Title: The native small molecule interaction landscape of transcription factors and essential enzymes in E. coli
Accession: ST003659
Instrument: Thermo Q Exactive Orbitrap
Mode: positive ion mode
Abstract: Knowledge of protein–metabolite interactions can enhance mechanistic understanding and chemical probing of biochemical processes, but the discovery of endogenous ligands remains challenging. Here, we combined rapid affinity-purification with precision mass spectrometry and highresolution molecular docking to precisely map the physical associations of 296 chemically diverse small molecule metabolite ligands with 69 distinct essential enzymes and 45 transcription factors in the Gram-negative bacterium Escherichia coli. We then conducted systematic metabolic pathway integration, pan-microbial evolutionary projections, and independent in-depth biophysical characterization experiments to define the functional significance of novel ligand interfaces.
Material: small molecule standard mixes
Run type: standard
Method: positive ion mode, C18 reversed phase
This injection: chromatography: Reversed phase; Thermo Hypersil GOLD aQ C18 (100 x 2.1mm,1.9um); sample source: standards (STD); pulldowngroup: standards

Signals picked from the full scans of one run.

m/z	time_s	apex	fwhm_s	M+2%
259.191	351	4.9e4	12	-
620.192	351	4.9e4	4	-
377.229	351	4.6e4	4	-
299.241	351	3.3e4	60	-
407.352	351	3.0e4	26	-
151.097	351	2.7e4	5	-
280.264	352	2.1e5	14	-
702.537	352	1.7e5	11	-
255.232	352	1.6e5	111	-
237.221	352	1.0e5	59	-
746.563	352	9.9e4	9	-
575.413	352	9.2e4	10	-
339.251	352	7.7e4	16	-
327.202	352	6.6e4	11	-
790.589	352	4.8e4	8	-
419.301	352	3.5e4	56	-
165.128	352	2.6e4	76	-
658.511	353	3.0e5	10	-
399.308	353	3.0e5	11	-
355.282	353	2.1e5	12	-
377.326	353	1.9e5	12	-
311.257	353	9.4e4	24	-
286.311	353	8.9e4	12	-
619.439	353	6.9e4	9	-
371.228	353	5.9e4	13	-
271.206	353	5.8e4	13	-
333.300	353	5.3e4	18	-
509.405	353	4.8e4	6	-
415.254	353	4.2e4	8	-
467.876	353	3.1e4	91	-
299.201	353	2.7e4	23	-
349.273	353	2.6e4	82	-
487.361	354	2.9e5	10	-
394.353	354	2.6e5	10	-
531.387	354	1.5e5	10	-
421.352	354	1.4e5	10	-
283.175	354	9.8e4	15	-
789.720	354	8.6e4	5	-
465.379	354	8.4e4	9	-
350.327	354	7.0e4	10	-
